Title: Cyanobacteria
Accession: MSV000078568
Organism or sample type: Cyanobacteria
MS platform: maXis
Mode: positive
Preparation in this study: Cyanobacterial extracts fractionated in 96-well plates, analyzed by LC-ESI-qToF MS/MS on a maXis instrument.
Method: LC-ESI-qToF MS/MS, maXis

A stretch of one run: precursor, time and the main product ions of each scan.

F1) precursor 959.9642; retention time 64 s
(140.0713 10)
(179.0186 9)
(183.0944 8)
(241.0795 9)
(727.7731 7)
(752.2382 9)
(810.2653 9)
(824.8903 7)
(852.2013 7)
(959.9660 100)

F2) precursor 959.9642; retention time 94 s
(463.3969 6)
(654.3128 9)
(677.7798 6)
(787.7127 10)
(823.6332 7)
(849.6990 6)
(871.6171 8)
(883.2130 7)
(958.0288 7)
(959.9670 100)

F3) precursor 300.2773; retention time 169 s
(140.1427 5)
(162.9730 4)
(221.0505 6)
(240.9869 9)
(257.2483 4)
(257.9753 4)
(283.1716 5)
(283.2057 9)
(298.1127 5)
(300.2766 100)

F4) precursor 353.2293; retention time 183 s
(101.0032 10)
(149.1115 5)
(179.1428 6)
(223.1445 5)
(273.1126 5)
(275.1623 12)
(319.1825 6)
(333.2063 9)
(351.2112 22)
(353.2299 100)

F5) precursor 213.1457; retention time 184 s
(127.1171 14)
(135.0805 12)
(138.0295 13)
(146.0651 15)
(151.0572 13)
(155.0889 12)
(164.0676 12)
(170.0258 16)
(171.0618 14)
(213.1462 100)

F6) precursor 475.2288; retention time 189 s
(157.0595 6)
(254.1326 6)
(281.1032 6)
(321.1525 8)
(355.1897 7)
(398.1987 8)
(399.2127 7)
(415.2075 19)
(416.2181 10)
(475.2299 100)

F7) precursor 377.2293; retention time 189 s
(105.0768 10)
(159.1189 16)
(192.0696 11)
(227.0650 11)
(269.2041 11)
(301.1490 17)
(319.0954 11)
(339.0254 11)
(375.2206 25)
(377.2292 100)

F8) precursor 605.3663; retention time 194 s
(46.9748 9)
(100.1117 33)
(175.1597 9)
(181.9865 10)
(233.0997 11)
(241.1899 100)
(242.1941 17)
(339.1921 10)
(391.1787 8)
(605.3729 11)

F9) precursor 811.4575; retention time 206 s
(233.1119 15)
(331.1855 13)
(357.2010 34)
(389.1980 11)
(415.2097 13)
(417.2251 100)
(418.2264 52)
(419.2293 16)
(443.2344 11)
(477.2428 12)

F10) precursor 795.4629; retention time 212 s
(323.1970 6)
(339.1935 11)
(359.1344 5)
(359.2206 9)
(360.2226 5)
(417.2224 6)
(442.2296 5)
(459.2355 100)
(460.2394 26)
(461.2466 6)

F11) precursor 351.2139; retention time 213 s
(117.0682 14)
(129.0703 16)
(149.0945 14)
(207.0995 64)
(222.1239 20)
(263.1266 52)
(315.1942 13)
(333.2033 23)
(349.1939 38)
(351.2134 100)

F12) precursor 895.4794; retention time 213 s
(323.1972 16)
(339.1934 15)
(383.2200 11)
(399.2173 12)
(413.2264 14)
(442.2350 10)
(457.2230 9)
(459.2355 100)
(460.2384 40)
(461.2397 8)

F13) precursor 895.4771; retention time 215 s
(191.1036 14)
(275.1246 19)
(323.1975 15)
(337.1757 16)
(383.2203 17)
(413.2240 21)
(457.2169 35)
(459.2328 100)
(460.2373 58)
(461.2371 16)

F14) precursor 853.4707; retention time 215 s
(288.1341 17)
(377.1671 11)
(413.2282 17)
(417.2264 36)
(418.2271 19)
(457.2218 12)
(459.2330 100)
(460.2380 44)
(466.1895 12)
(517.2477 16)

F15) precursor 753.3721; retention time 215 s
(191.0680 21)
(245.1173 14)
(343.1547 16)
(357.1996 15)
(389.1919 100)
(390.1969 16)
(391.2112 17)
(411.1778 11)
(417.2149 17)
(418.2303 14)

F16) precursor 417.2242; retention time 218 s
(166.0593 9)
(229.1187 14)
(273.1882 9)
(288.1353 9)
(323.1971 10)
(339.1907 11)
(358.2056 9)
(399.2078 9)
(415.2070 62)
(417.2234 100)

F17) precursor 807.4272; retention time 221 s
(245.1131 10)
(293.1848 8)
(399.2020 9)
(401.2267 9)
(415.2094 100)
(416.2149 45)
(417.2245 20)
(418.2160 9)
(460.2445 8)
(473.2228 10)

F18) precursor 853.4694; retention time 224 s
(357.1992 13)
(415.2120 19)
(417.2233 100)
(418.2242 12)
(419.2281 12)
(437.1937 17)
(459.2399 46)
(460.2432 15)
(517.2380 11)
(519.2769 13)

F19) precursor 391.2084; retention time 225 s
(118.0375 13)
(135.0747 12)
(139.0387 14)
(191.0674 100)
(192.0718 19)
(205.0841 21)
(245.1144 29)
(247.1322 32)
(355.1886 19)
(391.2069 27)

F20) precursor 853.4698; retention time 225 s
(203.1195 15)
(340.1997 16)
(357.2012 23)
(417.2245 100)
(418.2276 28)
(437.1983 26)
(438.1949 20)
(459.2395 74)
(461.2445 21)
(517.2614 13)

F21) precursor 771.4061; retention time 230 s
(165.0234 6)
(335.2188 8)
(371.1490 8)
(400.2355 7)
(401.2253 6)
(431.1929 6)
(437.1935 100)
(438.1963 34)
(439.1986 9)
(441.2251 14)

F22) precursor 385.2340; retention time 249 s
(136.9746 8)
(206.1288 9)
(207.0953 7)
(289.1744 10)
(290.1830 7)
(307.1876 32)
(308.1896 7)
(309.2069 7)
(325.2108 16)
(385.2351 100)

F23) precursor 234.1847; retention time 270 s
(97.9937 9)
(105.0332 11)
(129.0723 8)
(147.1196 8)
(155.1450 7)
(176.1490 8)
(183.0863 7)
(191.0892 7)
(205.0813 10)
(234.1841 100)

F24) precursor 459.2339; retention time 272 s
(325.2112 18)
(342.2188 24)
(381.2003 45)
(382.2087 62)
(399.2165 38)
(413.1389 17)
(441.2239 100)
(442.2289 33)
(457.2789 15)
(459.2335 77)

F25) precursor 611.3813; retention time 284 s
(211.0642 56)
(229.0737 45)
(239.0932 42)
(257.1011 48)
(307.1567 100)
(308.1616 22)
(309.2013 18)
(325.1690 62)
(326.1723 21)
(331.1827 23)

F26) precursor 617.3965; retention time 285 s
(103.9844 12)
(145.0219 12)
(149.0891 8)
(257.1125 25)
(313.1749 9)
(325.1893 9)
(331.1862 100)
(332.1872 15)
(333.1999 10)
(422.0995 8)

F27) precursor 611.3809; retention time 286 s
(181.0527 15)
(211.0645 100)
(229.0753 34)
(239.0935 45)
(257.1057 27)
(307.1579 81)
(325.1683 68)
(343.1810 18)
(383.1721 18)
(479.2711 18)

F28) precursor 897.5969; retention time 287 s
(211.0632 61)
(229.0746 32)
(239.0931 16)
(307.1576 85)
(308.1550 19)
(325.1702 72)
(343.1811 23)
(479.2636 30)
(611.3833 100)
(612.3871 46)

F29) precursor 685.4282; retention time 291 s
(149.0944 3)
(207.0970 4)
(208.1035 2)
(309.2033 31)
(310.2077 7)
(339.1916 21)
(340.1943 4)
(399.2143 100)
(400.2173 18)
(401.2201 4)

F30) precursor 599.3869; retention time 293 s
(207.0995 68)
(208.1005 38)
(209.1035 20)
(229.0848 12)
(291.1914 22)
(309.2027 100)
(310.2074 79)
(311.2101 23)
(313.1725 20)
(317.2049 12)

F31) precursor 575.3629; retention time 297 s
(134.0184 7)
(183.9435 7)
(223.0968 6)
(289.1575 6)
(291.1928 100)
(292.1951 28)
(309.2078 15)
(341.2903 6)
(379.1835 6)
(405.2852 6)

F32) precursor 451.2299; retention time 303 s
(155.0036 8)
(182.9461 7)
(256.9945 7)
(323.2006 8)
(323.2471 8)
(365.0368 7)
(367.1571 7)
(383.1624 13)
(420.1678 7)
(451.2303 100)

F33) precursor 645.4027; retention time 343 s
(189.1295 12)
(195.1004 13)
(207.0965 38)
(247.1314 25)
(317.2047 33)
(319.2160 10)
(333.1763 17)
(335.2189 100)
(336.2195 17)
(645.3962 10)

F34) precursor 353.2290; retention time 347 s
(151.0367 99)
(152.0412 16)
(251.1953 8)
(277.2227 12)
(303.1910 22)
(319.1595 10)
(335.2180 13)
(335.2506 10)
(351.2114 39)
(353.2295 100)

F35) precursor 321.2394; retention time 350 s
(183.1158 5)
(195.1172 5)
(205.1296 5)
(256.2199 6)
(257.1916 5)
(301.2137 10)
(303.2239 5)
(319.1277 5)
(319.2245 8)
(321.2405 100)

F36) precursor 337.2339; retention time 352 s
(192.1056 3)
(207.1001 4)
(247.1286 6)
(258.2755 6)
(301.2114 4)
(303.2263 5)
(305.2072 4)
(321.2394 5)
(335.2183 21)
(337.2346 100)

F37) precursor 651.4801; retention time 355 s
(137.0630 5)
(200.8592 5)
(305.2067 8)
(335.2198 17)
(337.2346 100)
(338.2367 30)
(339.2440 8)
(581.2991 5)
(649.4644 5)
(649.4999 6)

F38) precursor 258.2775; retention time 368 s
(105.0717 5)
(161.0858 4)
(178.1249 6)
(194.1024 5)
(195.1103 4)
(239.0940 8)
(243.8654 5)
(256.2627 8)
(256.2975 14)
(258.2795 100)

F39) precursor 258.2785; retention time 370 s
(93.0111 7)
(171.0408 6)
(183.0969 6)
(189.1644 6)
(198.9542 6)
(209.0677 6)
(239.0946 15)
(256.2630 6)
(256.3009 7)
(258.2786 100)

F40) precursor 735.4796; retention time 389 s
(267.2089 8)
(286.2285 6)
(331.2232 100)
(332.2263 20)
(367.2238 74)
(368.2271 30)
(369.2325 8)
(427.2467 79)
(428.2492 22)
(429.2516 9)

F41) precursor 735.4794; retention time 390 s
(243.2088 16)
(285.2224 15)
(307.2045 22)
(331.2214 95)
(332.2226 25)
(333.2312 14)
(367.2239 100)
(368.2244 43)
(427.2434 74)
(428.2475 23)

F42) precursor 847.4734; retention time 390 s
(215.1572 4)
(267.2090 6)
(367.2182 5)
(383.1962 24)
(384.1977 6)
(427.2442 9)
(438.8970 4)
(443.2183 100)
(444.2218 32)
(445.2203 19)

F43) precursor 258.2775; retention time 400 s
(108.9420 8)
(143.1476 8)
(161.9027 8)
(162.0014 8)
(165.0376 9)
(183.0377 10)
(219.0989 8)
(234.8897 9)
(238.0881 8)
(258.2787 100)

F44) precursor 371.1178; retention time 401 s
(91.1110 7)
(217.0972 8)
(229.8566 7)
(259.1662 8)
(291.1938 24)
(299.0666 9)
(306.1953 8)
(330.2442 9)
(368.1729 10)
(371.1178 100)

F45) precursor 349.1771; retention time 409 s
(135.1198 8)
(141.0930 7)
(143.1525 7)
(167.1075 11)
(235.1301 10)
(237.1822 16)
(264.1848 9)
(347.2095 10)
(347.2565 9)
(349.1772 100)

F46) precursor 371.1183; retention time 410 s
(167.1082 9)
(210.8355 9)
(237.1843 9)
(291.1909 34)
(292.0765 9)
(295.2244 9)
(309.2081 12)
(368.2380 11)
(369.2232 11)
(371.1194 100)

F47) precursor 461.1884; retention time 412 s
(143.9273 4)
(258.9029 4)
(335.2127 6)
(356.1173 100)
(357.1213 32)
(358.1151 13)
(444.3223 4)
(445.9302 4)
(459.2330 4)
(461.1853 8)

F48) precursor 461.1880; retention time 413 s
(356.1169 100)
(357.1209 29)
(358.1174 10)
(359.1100 4)
(428.2074 5)
(444.3235 4)
(459.1683 4)
(459.2475 3)
(459.3430 3)
(461.1865 12)

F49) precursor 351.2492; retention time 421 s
(125.0189 5)
(152.0593 6)
(155.1054 5)
(209.1888 6)
(250.2565 5)
(282.9011 5)
(328.0638 5)
(334.0059 5)
(349.1837 31)
(351.2493 100)

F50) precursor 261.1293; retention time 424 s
(133.0480 8)
(160.0845 8)
(181.0506 7)
(185.1331 7)
(200.9382 8)
(217.0709 8)
(243.1107 8)
(258.2750 8)
(259.2819 25)
(261.1314 100)

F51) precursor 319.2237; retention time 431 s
(112.9911 8)
(117.0778 8)
(149.0609 9)
(197.0890 10)
(239.1150 9)
(258.1604 9)
(261.1687 9)
(265.1041 8)
(287.2036 9)
(319.2244 100)

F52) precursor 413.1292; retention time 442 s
(233.1887 4)
(251.2002 14)
(269.2029 4)
(273.1802 6)
(274.1874 4)
(311.2227 9)
(333.2043 23)
(334.2082 8)
(335.2177 6)
(413.1300 100)

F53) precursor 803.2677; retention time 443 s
(173.1281 11)
(226.9561 11)
(274.1827 12)
(333.2024 20)
(413.1277 100)
(414.1293 31)
(415.1275 85)
(416.1398 41)
(482.8501 11)
(534.8712 12)

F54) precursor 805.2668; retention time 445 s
(233.1949 5)
(252.1991 5)
(311.2194 10)
(333.1955 7)
(413.1295 71)
(413.2638 7)
(414.1293 28)
(415.1266 100)
(416.1327 23)
(447.1999 5)

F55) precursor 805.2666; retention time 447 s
(311.2198 3)
(333.2058 5)
(413.1302 100)
(414.1322 23)
(414.2715 3)
(414.7917 2)
(415.1278 99)
(416.1329 21)
(417.1385 3)

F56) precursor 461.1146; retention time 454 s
(113.0622 10)
(207.0295 9)
(233.1950 9)
(282.0485 13)
(371.1233 9)
(377.2213 9)
(389.2169 8)
(392.0609 10)
(420.1190 8)
(461.1174 100)

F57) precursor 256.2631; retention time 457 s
(138.1206 4)
(147.1180 4)
(172.0731 3)
(175.8848 3)
(185.1033 3)
(195.9104 4)
(231.0440 4)
(231.8676 4)
(254.1311 4)
(256.2629 100)

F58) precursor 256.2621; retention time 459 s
(137.0933 3)
(139.1093 3)
(151.1133 3)
(171.9477 3)
(195.1351 3)
(214.1193 3)
(214.9192 5)
(219.2107 3)
(233.0570 3)
(256.2641 100)

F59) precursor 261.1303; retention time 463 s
(101.9455 8)
(162.9766 9)
(165.1246 7)
(179.9624 6)
(180.9436 7)
(258.2789 12)
(259.0811 15)
(259.1150 14)
(259.2788 13)
(261.1325 100)

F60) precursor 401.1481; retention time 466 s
(149.0574 14)
(171.1825 6)
(247.2052 5)
(289.2330 5)
(299.9449 6)
(319.2238 12)
(320.2251 5)
(399.1492 58)
(399.3023 10)
(401.1478 100)
